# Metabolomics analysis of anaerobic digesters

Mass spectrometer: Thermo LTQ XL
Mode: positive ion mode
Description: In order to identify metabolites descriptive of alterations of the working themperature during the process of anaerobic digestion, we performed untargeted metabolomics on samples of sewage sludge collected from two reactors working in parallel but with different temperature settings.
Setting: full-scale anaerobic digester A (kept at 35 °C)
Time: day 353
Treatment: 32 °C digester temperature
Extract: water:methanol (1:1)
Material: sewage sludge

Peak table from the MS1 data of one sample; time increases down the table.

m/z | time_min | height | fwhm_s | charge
434.008 | 10.80 | 1.2e5 | 23 | -
186.989 | 10.80 | 8.5e4 | 23 | -
187.002 | 10.80 | 7.6e4 | 20 | -
761.018 | 10.80 | 4.6e4 | 19 | -
186.921 | 10.80 | 4.2e4 | 33 | -
269.010 | 10.80 | 3.8e4 | 19 | -
146.019 | 10.82 | 4.1e5 | 35 | -
166.016 | 10.82 | 6.9e4 | 10 | -
186.987 | 10.82 | 6.9e4 | 13 | -
269.008 | 10.82 | 4.9e4 | 8 | -
187.004 | 10.82 | 4.8e4 | 21 | -
269.006 | 10.83 | 1.1e5 | 29 | -
268.985 | 10.83 | 3.7e4 | 20 | -
408.961 | 10.83 | 3.2e4 | 42 | -
106.045 | 10.83 | 2.3e4 | 16 | -
198.185 | 10.83 | 1.9e4 | 6 | -
374.963 | 10.85 | 3.3e4 | 40 | -
104.743 | 10.85 | 1.5e4 | 19 | -
326.957 | 10.86 | 5.0e4 | 34 | -
165.017 | 10.86 | 2.6e4 | 4 | -
391.100 | 10.86 | 2.0e4 | 8 | -
82.945 | 10.87 | 3.6e4 | 8 | -
187.032 | 10.87 | 3.4e4 | 28 | -
186.959 | 10.87 | 3.3e4 | 31 | -
325.072 | 10.89 | 4.2e4 | 3 | -
350.990 | 10.89 | 2.4e4 | 7 | -
204.967 | 10.89 | 2.3e4 | 27 | -
269.062 | 10.89 | 1.7e4 | 22 | -
187.003 | 10.90 | 7.0e4 | 22 | -
269.012 | 10.90 | 3.8e4 | 28 | -
268.987 | 10.90 | 3.1e4 | 10 | -
165.010 | 10.92 | 2.5e4 | 11 | -
330.062 | 10.92 | 1.5e4 | 5 | -
75.085 | 10.92 | 1.2e4 | 10 | -
186.991 | 10.93 | 1.7e5 | 21 | -
187.000 | 10.93 | 1.7e5 | 11 | -
187.007 | 10.93 | 4.5e4 | 30 | -
350.993 | 10.93 | 2.6e4 | 9 | -
121.974 | 10.93 | 2.4e4 | 17 | -
123.091 | 10.93 | 1.8e4 | 7 | -
292.960 | 10.95 | 6.0e4 | 44 | -
410.930 | 10.95 | 5.4e4 | 12 | -
492.932 | 10.95 | 3.9e4 | 10 | -
308.087 | 10.95 | 2.5e4 | 10 | -
268.935 | 10.95 | 2.0e4 | 18 | -
344.168 | 10.95 | 1.9e4 | 7 | -
246.924 | 10.96 | 1.5e5 | 15 | -
241.102 | 10.96 | 1.7e4 | 11 | -
244.954 | 10.98 | 1.2e5 | 49 | -
328.927 | 10.98 | 1.1e5 | 13 | -
104.977 | 10.98 | 8.5e4 | 7 | -
325.072 | 10.98 | 3.4e4 | 6 | -
432.979 | 10.98 | 1.9e4 | 7 | -
574.936 | 10.98 | 1.8e4 | 12 | -
164.920 | 10.99 | 2.3e5 | 12 | -
105.995 | 11.00 | 3.7e5 | 18 | -
142.938 | 11.00 | 2.5e5 | 13 | -
104.961 | 11.02 | 6.9e4 | 31 | -
164.948 | 11.02 | 2.2e4 | 24 | -
269.014 | 11.02 | 1.9e4 | 17 | -
551.356 | 11.02 | 1.5e4 | 10 | -
246.951 | 11.03 | 3.4e4 | 20 | -
258.131 | 11.03 | 2.5e4 | 12 | -
268.979 | 11.03 | 2.4e4 | 13 | -
456.967 | 11.03 | 1.5e4 | 11 | -
451.017 | 11.03 | 1.1e4 | 7 | -
495.086 | 11.05 | 1.6e4 | 5 | -
183.965 | 11.05 | 1.5e4 | 10 | -
158.912 | 11.06 | 1.7e4 | 17 | -
105.008 | 11.08 | 6.6e4 | 5 | -
128.953 | 11.08 | 5.7e4 | 66 | -
226.988 | 11.09 | 6.9e4 | 54 | -
287.114 | 11.09 | 5.8e4 | 11 | -
106.971 | 11.09 | 4.1e4 | 22 | -
325.072 | 11.09 | 3.4e4 | 10 | -
308.088 | 11.09 | 2.6e4 | 3 | -
104.994 | 11.11 | 2.0e5 | 4 | -
80.948 | 11.11 | 1.5e5 | 26 | -
74.096 | 11.12 | 2.4e4 | 24 | -
104.977 | 11.14 | 4.6e4 | 4 | -
413.085 | 11.14 | 2.7e4 | 16 | -
180.894 | 11.14 | 2.3e4 | 16 | -
392.095 | 11.14 | 2.0e4 | 17 | -
332.074 | 11.15 | 3.3e4 | 52 | -
156.042 | 11.15 | 3.2e4 | 10 | -
391.103 | 11.15 | 2.4e4 | 28 | -
494.083 | 11.16 | 1.1e5 | 45 | -
162.950 | 11.16 | 6.3e4 | 25 | -
268.988 | 11.16 | 1.9e4 | 14 | -
262.898 | 11.16 | 1.5e4 | 16 | -
105.039 | 11.16 | 1.4e4 | 10 | -
77.071 | 11.16 | 1.3e4 | 11 | -
368.974 | 11.16 | 1.1e4 | 10 | -
82.945 | 11.18 | 3.7e4 | 29 | -
331.081 | 11.19 | 5.2e4 | 11 | -
88.076 | 11.19 | 3.1e4 | 7 | -
658.090 | 11.19 | 2.5e4 | 31 | -
310.099 | 11.19 | 2.3e4 | 32 | -
412.081 | 11.21 | 2.1e5 | 57 | 1
287.117 | 11.21 | 9.8e4 | 24 | -
186.992 | 11.21 | 8.4e4 | 11 | -
186.977 | 11.21 | 1.8e4 | 28 | -
62.981 | 11.22 | 3.8e4 | 30 | -
463.625 | 11.22 | 3.3e4 | 5 | -
594.209 | 11.22 | 2.3e4 | 5 | -
524.623 | 11.22 | 1.5e4 | 7 | -
426.988 | 11.24 | 3.6e4 | 46 | -
551.354 | 11.24 | 1.8e4 | 31 | -
187.069 | 11.24 | 1.5e4 | 19 | -
390.099 | 11.25 | 1.9e5 | 79 | -
106.045 | 11.25 | 2.1e4 | 24 | -
178.125 | 11.25 | 2.1e4 | 17 | -
101.071 | 11.25 | 1.6e4 | 11 | -
593.201 | 11.27 | 1.2e5 | 58 | -
81.988 | 11.27 | 2.7e4 | 24 | -
495.086 | 11.27 | 1.6e4 | 22 | -
535.085 | 11.27 | 1.4e4 | 10 | -
99.359 | 11.27 | 1.4e4 | 12 | -
450.649 | 11.28 | 5.4e4 | 35 | 1
165.113 | 11.28 | 3.2e4 | 19 | -
105.008 | 11.28 | 3.1e4 | 8 | -
567.328 | 11.28 | 2.0e4 | 32 | -
414.077 | 11.28 | 1.6e4 | 38 | -
165.109 | 11.30 | 2.2e4 | 16 | -
328.954 | 11.30 | 1.6e4 | 5 | -
412.582 | 11.31 | 1.9e4 | 13 | -
104.977 | 11.31 | 1.2e4 | 7 | -
269.005 | 11.33 | 3.5e4 | 14 | -
308.086 | 11.33 | 3.2e4 | 21 | -
451.616 | 11.33 | 1.4e4 | 6 | -
576.087 | 11.34 | 4.9e4 | 36 | -
453.135 | 11.34 | 2.2e4 | 17 | -
325.073 | 11.35 | 4.7e4 | 17 | -
122.964 | 11.35 | 3.1e4 | 7 | -
186.986 | 11.35 | 2.2e4 | 6 | -
308.934 | 11.35 | 1.1e4 | 5 | -
452.635 | 11.38 | 3.5e4 | 28 | -
165.109 | 11.38 | 3.3e4 | 4 | -
539.255 | 11.38 | 1.4e4 | 10 | -
164.948 | 11.38 | 1.3e4 | 24 | -
590.995 | 11.38 | 1.1e4 | 7 | -
285.975 | 11.40 | 2.4e4 | 23 | -
187.004 | 11.40 | 1.9e4 | 13 | -
262.925 | 11.40 | 1.1e4 | 5 | -
105.001 | 11.41 | 1.6e4 | 17 | -
479.276 | 11.41 | 1.5e4 | 12 | -
308.088 | 11.43 | 2.5e4 | 15 | -
326.957 | 11.43 | 2.4e4 | 16 | -
530.981 | 11.43 | 2.4e4 | 25 | -
371.079 | 11.43 | 2.2e4 | 21 | -
510.057 | 11.43 | 2.1e4 | 14 | -
173.787 | 11.43 | 1.7e4 | 51 | -
597.173 | 11.44 | 2.6e4 | 18 | -
451.150 | 11.44 | 2.5e4 | 13 | -
484.124 | 11.44 | 1.4e4 | 11 | -
114.091 | 11.44 | 1.3e4 | 6 | -
180.894 | 11.44 | 1.2e4 | 5 | -
366.054 | 11.46 | 2.6e4 | 9 | -
286.970 | 11.47 | 3.2e4 | 53 | -
375.251 | 11.47 | 2.1e4 | 44 | -
308.934 | 11.47 | 1.9e4 | 4 | -
99.359 | 11.47 | 1.0e4 | 6 | -
366.976 | 11.49 | 1.3e5 | 71 | 1
330.060 | 11.49 | 1.7e4 | 26 | -
82.026 | 11.50 | 6.1e4 | 21 | -
448.979 | 11.50 | 5.6e4 | 55 | -
326.065 | 11.50 | 4.6e4 | 9 | -
286.104 | 11.50 | 2.4e4 | 83 | -
508.989 | 11.50 | 1.3e4 | 5 | -
344.985 | 11.51 | 9.8e4 | 74 | -
268.098 | 11.51 | 3.6e4 | 9 | -
165.109 | 11.51 | 3.2e4 | 5 | -
260.928 | 11.51 | 3.1e4 | 32 | -
130.159 | 11.51 | 3.0e4 | 8 | -
483.622 | 11.51 | 2.7e4 | 27 | -
615.184 | 11.51 | 2.6e4 | 45 | -
392.094 | 11.51 | 1.8e4 | 9 | -
491.609 | 11.51 | 1.6e4 | 5 | -
77.071 | 11.51 | 1.1e4 | 15 | -
460.621 | 11.53 | 2.0e4 | 10 | -
82.945 | 11.54 | 2.2e4 | 15 | -
65.013 | 11.54 | 1.6e4 | 11 | -
158.912 | 11.54 | 1.4e4 | 15 | -
122.945 | 11.54 | 1.1e4 | 7 | -
346.052 | 11.56 | 8.5e4 | 69 | -
428.055 | 11.56 | 4.0e4 | 32 | -
308.103 | 11.56 | 2.9e4 | 42 | -
331.081 | 11.57 | 4.1e4 | 13 | -
406.072 | 11.59 | 4.7e4 | 52 | -
201.026 | 11.59 | 1.7e4 | 18 | -
609.176 | 11.62 | 6.1e4 | 25 | 1
308.933 | 11.62 | 1.4e4 | 17 | -
299.044 | 11.62 | 1.2e4 | 22 | -
240.109 | 11.63 | 8.5e3 | 13 | -
106.971 | 11.65 | 2.2e4 | 19 | -
242.962 | 11.65 | 1.9e4 | 20 | -
277.062 | 11.65 | 1.8e4 | 12 | -
164.107 | 11.65 | 1.3e4 | 17 | -
180.894 | 11.65 | 9.9e3 | 7 | -
325.073 | 11.66 | 9.1e4 | 25 | -
180.987 | 11.66 | 6.8e4 | 19 | -
148.060 | 11.66 | 2.8e4 | 9 | -
611.173 | 11.66 | 1.2e4 | 5 | -
262.981 | 11.68 | 1.1e5 | 91 | -
300.946 | 11.68 | 6.0e4 | 46 | -
382.949 | 11.68 | 2.7e4 | 18 | -
82.945 | 11.68 | 2.6e4 | 20 | -
308.088 | 11.68 | 2.6e4 | 25 | -
595.198 | 11.68 | 2.6e4 | 15 | -
187.000 | 11.68 | 2.0e4 | 7 | -
367.979 | 11.68 | 1.7e4 | 17 | -
311.095 | 11.68 | 1.4e4 | 7 | -
136.940 | 11.69 | 4.0e5 | 13 | -
80.948 | 11.69 | 1.2e5 | 17 | -
463.306 | 11.69 | 1.9e4 | 8 | -
434.008 | 11.69 | 1.3e4 | 6 | -
176.103 | 11.69 | 9.9e3 | 15 | -
146.094 | 11.69 | 9.7e3 | 11 | -
332.079 | 11.69 | 9.3e3 | 6 | -
201.236 | 11.69 | 7.8e3 | 5 | -
105.007 | 11.70 | 1.9e4 | 29 | -
164.112 | 11.70 | 1.7e4 | 7 | -
326.068 | 11.73 | 6.4e4 | 22 | -
508.990 | 11.73 | 1.3e4 | 13 | -
74.096 | 11.75 | 3.7e4 | 11 | -
130.159 | 11.76 | 1.6e4 | 7 | -
242.962 | 11.78 | 1.8e4 | 24 | -
104.999 | 11.78 | 1.2e4 | 7 | -
105.000 | 11.78 | 1.1e4 | 18 | -
458.636 | 11.79 | 2.8e4 | 18 | -
144.927 | 11.79 | 2.0e4 | 27 | -
311.095 | 11.79 | 1.6e4 | 8 | -
442.961 | 11.79 | 1.4e4 | 11 | -
288.117 | 11.81 | 2.3e4 | 48 | -
98.919 | 11.81 | 2.0e4 | 6 | -
391.285 | 11.81 | 1.1e4 | 8 | -
158.912 | 11.81 | 1.1e4 | 11 | -
392.094 | 11.81 | 8.3e3 | 7 | -
82.026 | 11.82 | 3.9e4 | 28 | -
62.981 | 11.84 | 2.5e4 | 18 | -
104.977 | 11.84 | 2.2e4 | 26 | -
302.944 | 11.84 | 1.1e4 | 7 | -
368.051 | 11.84 | 1.1e4 | 14 | -
218.943 | 11.85 | 1.4e5 | 54 | -
326.067 | 11.85 | 7.4e4 | 33 | -
165.109 | 11.85 | 4.2e4 | 17 | -
286.107 | 11.85 | 3.2e4 | 41 | -
331.081 | 11.85 | 3.2e4 | 10 | -
308.089 | 11.85 | 2.7e4 | 6 | -
80.993 | 11.85 | 2.2e4 | 15 | -
195.080 | 11.87 | 2.5e5 | 16 | -
217.062 | 11.87 | 9.6e4 | 14 | -
178.924 | 11.87 | 1.5e4 | 18 | -
123.091 | 11.88 | 5.0e4 | 22 | -
255.017 | 11.88 | 1.9e4 | 17 | -
220.941 | 11.88 | 1.7e4 | 35 | -
64.008 | 11.88 | 1.4e4 | 31 | -
214.084 | 11.88 | 1.1e4 | 8 | -
268.097 | 11.90 | 3.9e4 | 17 | 1
239.044 | 11.90 | 3.3e4 | 12 | -
64.023 | 11.90 | 1.6e4 | 37 | -
233.036 | 11.91 | 3.2e4 | 16 | -
196.083 | 11.94 | 1.4e4 | 15 | -
104.994 | 11.95 | 4.0e4 | 10 | -
384.025 | 11.95 | 1.2e4 | 16 | -
480.280 | 11.95 | 1.1e4 | 19 | -
302.944 | 11.95 | 1.0e4 | 9 | -
212.106 | 11.98 | 4.4e4 | 13 | -
114.091 | 11.98 | 1.4e4 | 24 | -
464.307 | 11.98 | 8.3e3 | 8 | -
269.102 | 11.98 | 8.1e3 | 6 | -
458.349 | 12.00 | 1.3e4 | 7 | -
80.948 | 12.01 | 4.9e4 | 10 | -
347.031 | 12.01 | 1.1e4 | 7 | -
308.934 | 12.01 | 9.6e3 | 9 | -
262.925 | 12.01 | 8.1e3 | 5 | -
360.958 | 12.03 | 3.7e4 | 58 | -
76.075 | 12.03 | 3.1e4 | 16 | -
324.064 | 12.03 | 1.4e4 | 10 | -
324.077 | 12.03 | 1.4e4 | 6 | -
502.374 | 12.03 | 1.3e4 | 6 | -
76.503 | 12.03 | 9.4e3 | 10 | -
124.095 | 12.03 | 9.3e3 | 7 | -
101.071 | 12.04 | 1.8e4 | 45 | -
442.961 | 12.09 | 1.2e4 | 7 | -
265.111 | 12.10 | 3.1e4 | 11 | -
186.992 | 12.10 | 1.2e4 | 8 | -
601.188 | 12.12 | 1.3e4 | 15 | -
158.912 | 12.12 | 1.3e4 | 14 | -
311.095 | 12.12 | 1.2e4 | 21 | -
96.921 | 12.15 | 5.2e4 | 41 | -
79.991 | 12.15 | 1.6e4 | 11 | -
166.016 | 12.15 | 1.1e4 | 9 | -
362.026 | 12.15 | 1.1e4 | 29 | -
178.125 | 12.16 | 3.8e4 | 57 | -
286.098 | 12.16 | 1.7e4 | 16 | -
286.129 | 12.16 | 1.4e4 | 24 | -
471.353 | 12.16 | 1.4e4 | 16 | -
464.306 | 12.16 | 1.1e4 | 6 | -
82.026 | 12.18 | 2.9e4 | 6 | -
78.955 | 12.18 | 1.8e4 | 27 | -
88.075 | 12.19 | 7.2e4 | 49 | -
234.917 | 12.19 | 1.2e4 | 10 | -
594.204 | 12.21 | 3.2e4 | 17 | -
286.125 | 12.21 | 1.7e4 | 11 | -
611.355 | 12.21 | 1.7e4 | 76 | -
451.648 | 12.21 | 1.6e4 | 19 | -
502.373 | 12.21 | 1.4e4 | 6 | -
121.974 | 12.21 | 9.5e3 | 19 | -
268.097 | 12.22 | 3.0e4 | 4 | -
459.635 | 12.22 | 1.7e4 | 34 | -
368.051 | 12.22 | 1.4e4 | 25 | -
165.109 | 12.23 | 5.6e4 | 18 | -
345.170 | 12.23 | 1.9e4 | 22 | -
391.284 | 12.23 | 1.2e4 | 6 | -
308.103 | 12.25 | 2.6e4 | 33 | -
268.103 | 12.25 | 2.3e4 | 38 | -
158.996 | 12.25 | 2.0e4 | 8 | -
122.945 | 12.25 | 1.0e4 | 13 | -
286.106 | 12.26 | 4.8e4 | 24 | -
451.150 | 12.26 | 2.2e4 | 47 | -
324.076 | 12.26 | 1.8e4 | 13 | -
458.347 | 12.26 | 1.2e4 | 11 | -
206.046 | 12.26 | 1.1e4 | 11 | -
151.096 | 12.26 | 8.5e3 | 5 | -
308.089 | 12.28 | 2.1e4 | 15 | -
324.061 | 12.28 | 1.6e4 | 15 | -
76.076 | 12.28 | 1.4e4 | 6 | -
242.962 | 12.28 | 9.1e3 | 11 | -
376.932 | 12.28 | 8.9e3 | 7 | -
80.948 | 12.29 | 4.0e4 | 11 | -
611.171 | 12.29 | 1.2e4 | 19 | -
214.084 | 12.29 | 1.1e4 | 11 | -
132.102 | 12.29 | 9.8e3 | 12 | -
180.894 | 12.29 | 8.5e3 | 11 | -
325.073 | 12.31 | 9.9e4 | 45 | -
308.087 | 12.31 | 2.9e4 | 10 | -
268.103 | 12.31 | 2.4e4 | 12 | -
114.091 | 12.31 | 1.6e4 | 14 | -
260.044 | 12.32 | 1.5e4 | 12 | -
419.276 | 12.34 | 2.8e4 | 50 | -
326.067 | 12.35 | 6.7e4 | 34 | -
82.026 | 12.35 | 2.3e4 | 9 | -
719.504 | 12.35 | 1.3e4 | 9 | -
593.703 | 12.35 | 1.3e4 | 21 | -
285.974 | 12.35 | 1.0e4 | 26 | -
697.523 | 12.37 | 2.9e4 | 11 | -
594.207 | 12.37 | 2.1e4 | 5 | -
60.063 | 12.37 | 2.0e4 | 10 | -
459.137 | 12.37 | 1.6e4 | 22 | -
222.152 | 12.37 | 1.3e4 | 44 | -
601.190 | 12.38 | 1.6e4 | 11 | -
568.332 | 12.38 | 1.0e4 | 14 | -
345.170 | 12.40 | 2.4e4 | 11 | -
124.095 | 12.40 | 8.0e3 | 7 | -
114.893 | 12.41 | 1.0e4 | 20 | -
338.967 | 12.41 | 9.9e3 | 7 | -
270.094 | 12.41 | 9.8e3 | 8 | -
164.106 | 12.43 | 2.9e4 | 7 | -
414.321 | 12.43 | 8.2e3 | 7 | -
158.912 | 12.44 | 1.2e4 | 15 | -
286.128 | 12.44 | 1.1e4 | 8 | -
204.016 | 12.44 | 1.0e4 | 11 | -
187.998 | 12.44 | 9.6e3 | 5 | -
444.029 | 12.44 | 9.1e3 | 4 | -
391.103 | 12.44 | 8.3e3 | 5 | -
382.028 | 12.46 | 2.6e4 | 25 | -
234.917 | 12.47 | 1.1e4 | 35 | -
391.224 | 12.47 | 9.1e3 | 11 | -
81.988 | 12.49 | 7.3e4 | 68 | -
165.109 | 12.49 | 5.6e4 | 9 | -
118.086 | 12.49 | 2.2e4 | 12 | -
122.945 | 12.49 | 1.2e4 | 19 | -
144.927 | 12.49 | 1.2e4 | 19 | -
106.971 | 12.50 | 1.0e4 | 12 | -
80.948 | 12.51 | 2.7e4 | 19 | -
260.928 | 12.51 | 8.3e3 | 4 | -
344.167 | 12.53 | 2.7e5 | 47 | 1
450.649 | 12.53 | 6.0e4 | 30 | -
178.125 | 12.53 | 4.7e4 | 19 | -
261.088 | 12.53 | 1.5e4 | 26 | -
698.526 | 12.53 | 1.0e4 | 7 | -
376.932 | 12.53 | 8.5e3 | 8 | -
463.302 | 12.54 | 4.0e4 | 12 | -
398.003 | 12.54 | 1.2e4 | 11 | -
602.189 | 12.54 | 1.0e4 | 11 | -
164.107 | 12.56 | 4.4e4 | 6 | -
507.328 | 12.56 | 3.5e4 | 83 | -
449.217 | 12.56 | 2.5e4 | 40 | -
201.026 | 12.56 | 1.9e4 | 43 | -
384.025 | 12.56 | 1.3e4 | 38 | -
655.382 | 12.56 | 9.3e3 | 12 | -
194.599 | 12.56 | 9.0e3 | 21 | -
595.380 | 12.56 | 8.7e3 | 32 | -
458.636 | 12.57 | 3.0e4 | 25 | 2
594.205 | 12.57 | 1.8e4 | 15 | -
386.073 | 12.57 | 1.8e4 | 9 | -
79.990 | 12.57 | 1.5e4 | 9 | -
151.096 | 12.57 | 1.1e4 | 13 | -
346.163 | 12.60 | 2.0e4 | 43 | -
